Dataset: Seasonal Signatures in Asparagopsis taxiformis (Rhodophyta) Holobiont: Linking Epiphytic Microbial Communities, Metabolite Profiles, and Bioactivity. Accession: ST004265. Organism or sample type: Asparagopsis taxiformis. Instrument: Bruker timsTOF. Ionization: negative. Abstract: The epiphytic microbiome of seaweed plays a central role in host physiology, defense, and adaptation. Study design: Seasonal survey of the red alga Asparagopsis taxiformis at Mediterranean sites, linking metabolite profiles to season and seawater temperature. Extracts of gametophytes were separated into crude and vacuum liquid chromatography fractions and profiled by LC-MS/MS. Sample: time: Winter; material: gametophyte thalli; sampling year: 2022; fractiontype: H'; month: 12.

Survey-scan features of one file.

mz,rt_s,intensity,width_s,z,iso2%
734.3097,612,3.3e3,8,-,-
345.2835,612,1.3e3,11,-,-
839.5888,614,3.7e3,23,1,-
669.4779,616,4.1e3,11,-,-
975.3535,616,2.6e3,11,-,-
965.3236,616,2.4e3,9,-,-
825.5728,616,2.4e3,19,1,-
965.4304,616,1.2e3,17,-,-
640.4626,618,4.3e3,9,-,-
832.3246,618,4.3e3,34,1,-
818.3084,618,3.0e3,34,-,-
803.4956,618,2.8e3,17,-,-
466.3102,618,1.5e3,34,-,-
198.8977,620,1.5e3,17,-,-
365.2656,622,4.1e3,56,-,-
525.3111,622,3.7e3,119,1,-
419.1518,622,3.0e3,83,-,-
144.9650,622,2.3e3,130,-,-
679.2765,622,2.3e3,66,-,-
391.0219,622,2.2e3,23,-,-
987.4327,622,1.8e3,9,-,-
556.3026,622,1.6e3,15,-,-
199.1706,622,1.6e3,84,-,-
405.0375,624,2.8e3,13,-,-
647.4572,624,2.4e3,8,-,-
792.5534,624,2.4e3,9,-,-
678.2787,624,1.8e3,9,-,-
677.2820,624,1.4e3,15,-,-
911.5533,626,2.3e3,11,1,-
429.3418,626,2.1e3,9,-,-
789.5709,626,1.7e3,19,-,-
443.8460,627,2.5e3,9,-,-
897.5370,627,1.7e3,9,-,-
236.1059,627,1.6e3,77,-,-
915.5999,629,3.7e3,15,1,-
739.4672,629,3.7e3,11,-,-
813.5364,629,3.5e3,9,-,-
724.4570,629,2.9e3,91,-,-
781.5051,629,2.3e3,21,-,-
262.8214,629,1.9e3,105,-,-
367.2625,629,1.5e3,38,-,-
352.2058,629,1.3e3,47,-,-
489.3808,631,1.4e3,55,-,-
633.4380,633,4.0e3,9,-,-
344.2808,633,2.9e3,13,-,-
662.3273,633,2.1e3,13,-,-
669.4099,633,2.0e3,49,-,-
755.4520,635,3.8e3,15,1,-
665.4897,635,2.5e3,93,-,-
687.4908,635,2.3e3,11,-,-
751.5378,635,1.8e3,32,-,-
228.8332,635,1.8e3,132,-,-
487.3659,635,1.6e3,45,-,-
721.5444,637,4.1e3,8,-,-
695.4741,637,2.3e3,19,-,-
294.1799,637,1.4e3,21,-,-
628.4953,639,4.0e3,15,-,-
365.2849,639,3.8e3,17,-,-
328.2863,639,3.5e3,17,-,-
611.3845,639,2.6e3,49,-,-
550.3861,639,2.6e3,107,-,-
760.6209,639,2.3e3,83,-,-
264.8195,639,2.1e3,64,-,-
792.4996,639,1.9e3,9,-,-
773.4581,639,1.9e3,11,-,-
582.3594,639,1.8e3,108,-,-
721.2990,639,1.7e3,8,-,-
345.2835,639,1.5e3,21,-,-
129.0560,639,1.2e3,17,-,-
734.3091,641,4.0e3,13,-,-
841.5672,641,3.8e3,8,-,-
736.2894,641,3.2e3,13,-,-
977.3683,641,3.2e3,15,1,-
282.2811,641,3.0e3,15,-,-
967.3387,641,2.3e3,15,-,-
873.7046,641,2.2e3,8,-,-
729.4333,641,1.8e3,25,-,-
931.3618,641,1.8e3,11,-,-
717.4742,641,1.6e3,8,-,-
834.6788,641,1.4e3,32,-,-
692.5785,641,1.3e3,11,-,-
182.9889,643,4.3e3,187,-,-
409.3114,643,3.5e3,9,-,-
717.6109,643,3.5e3,74,-,-
769.5473,643,3.0e3,17,1,-
725.4490,643,2.6e3,45,-,-
198.8978,643,1.9e3,13,-,-
691.5191,643,1.8e3,51,-,-
853.5456,644,3.6e3,11,-,-
732.2956,644,3.5e3,11,-,-
485.2718,644,2.8e3,79,-,-
613.3294,644,2.2e3,59,-,-
804.5004,644,2.1e3,49,-,-
614.3580,644,1.9e3,40,-,-
645.5142,644,1.9e3,42,-,-
577.4466,644,1.8e3,9,-,-
736.5301,644,1.5e3,60,-,-
760.5134,644,1.4e3,11,-,-
121.0298,644,1.3e3,17,-,-
702.5011,644,1.2e3,21,-,-
609.4374,644,1.2e3,8,-,-
534.3036,646,3.8e3,8,-,-
859.5368,646,3.0e3,11,-,-
357.3198,646,2.5e3,52,-,-
864.5221,646,2.3e3,43,1,-
732.3309,646,1.7e3,17,-,-
451.3801,646,1.7e3,15,-,-
553.3126,646,1.3e3,17,-,-
751.4585,646,1.1e3,11,-,-
590.3394,648,3.8e3,66,-,-
709.5455,648,3.8e3,9,-,-
569.3294,648,3.4e3,61,1,52
528.4508,648,2.8e3,46,-,-
825.5728,648,2.4e3,32,-,-
680.6208,648,2.3e3,43,-,-
491.3234,648,2.2e3,32,-,-
840.4794,648,2.2e3,38,-,-
839.4975,648,1.7e3,47,-,-
647.3063,648,1.6e3,21,-,-
727.4142,648,1.3e3,13,-,-
813.5718,648,1.2e3,35,-,-
172.9582,650,3.6e3,37,-,-
539.3269,650,3.5e3,74,-,-
743.4500,650,3.5e3,11,1,-
638.2885,650,3.5e3,13,-,-
718.6116,650,3.1e3,39,1,-
710.5534,650,2.9e3,8,-,-
746.3462,650,2.7e3,21,-,-
682.6350,650,2.4e3,42,-,-
840.5911,650,2.3e3,22,-,-
448.8563,650,2.2e3,9,-,-
755.5278,650,2.0e3,42,-,-
774.6359,650,1.4e3,37,-,-
487.4022,650,1.3e3,15,-,-
578.2698,652,4.3e3,13,-,-
788.6734,652,3.7e3,76,-,-
1173.7614,652,3.3e3,11,1,-
299.0449,652,3.1e3,93,-,-
723.4979,652,3.0e3,39,-,-
719.5513,652,2.9e3,30,1,-
363.1852,652,2.6e3,115,-,-
537.3965,652,2.5e3,79,-,-
515.2823,652,2.4e3,79,-,-
659.2928,652,2.1e3,19,-,-
1211.7526,652,2.0e3,11,-,-
719.4801,652,2.0e3,30,-,-
531.3733,652,1.9e3,74,-,-
669.6047,652,1.8e3,50,-,-
502.4196,652,1.8e3,58,-,-
137.8920,652,1.8e3,81,-,-
755.4296,652,1.6e3,26,-,-
749.5443,652,1.6e3,45,-,-
726.6263,652,1.6e3,21,-,-
1017.4007,652,1.5e3,11,-,-
455.2713,652,1.4e3,46,-,-
765.5570,652,1.4e3,30,-,-
446.2422,652,1.3e3,30,-,-
220.8297,652,1.3e3,28,-,-
878.4697,652,1.2e3,17,-,-
726.4463,652,1.2e3,15,-,-
561.4394,654,4.1e3,57,1,-
755.5675,654,2.9e3,27,-,-
656.3086,654,2.0e3,13,-,-
591.3374,654,1.8e3,52,-,-
688.5119,654,1.8e3,15,-,-
421.2815,654,1.6e3,36,-,-
606.4476,654,1.5e3,26,-,-
657.3356,654,1.4e3,25,-,-
486.2730,654,1.2e3,32,-,-
875.5914,656,4.2e3,9,-,-
311.1179,656,2.7e3,83,-,-
365.2190,656,2.6e3,52,-,-
383.1753,656,2.6e3,103,-,-
425.1859,656,2.2e3,66,-,-
773.6341,656,2.1e3,59,-,-
569.2827,656,1.8e3,41,-,-
625.3999,656,1.6e3,48,-,-
919.4625,656,1.4e3,11,-,-
653.3592,656,1.1e3,19,-,-
501.4173,658,4.0e3,71,-,-
939.4566,658,3.9e3,9,1,-
723.5603,658,3.4e3,8,-,-
845.6375,658,3.2e3,38,1,-
114.9494,658,3.0e3,38,-,-
457.8607,658,2.8e3,9,-,-
237.0989,658,2.3e3,74,-,-
596.3793,658,2.3e3,76,-,-
585.3606,658,1.8e3,70,-,-
480.3077,658,1.7e3,36,-,-
715.4190,658,1.7e3,8,-,-
671.2984,658,1.2e3,33,-,-
170.8452,660,4.1e3,70,-,-
743.4879,660,3.5e3,7,-,-
669.3019,660,3.1e3,39,-,-
709.4927,660,2.1e3,42,-,-
433.2637,660,1.9e3,60,-,-
540.3292,660,1.8e3,50,-,-
643.5146,660,1.6e3,13,-,-
421.1493,660,1.5e3,71,-,-
103.0037,660,1.4e3,19,-,-
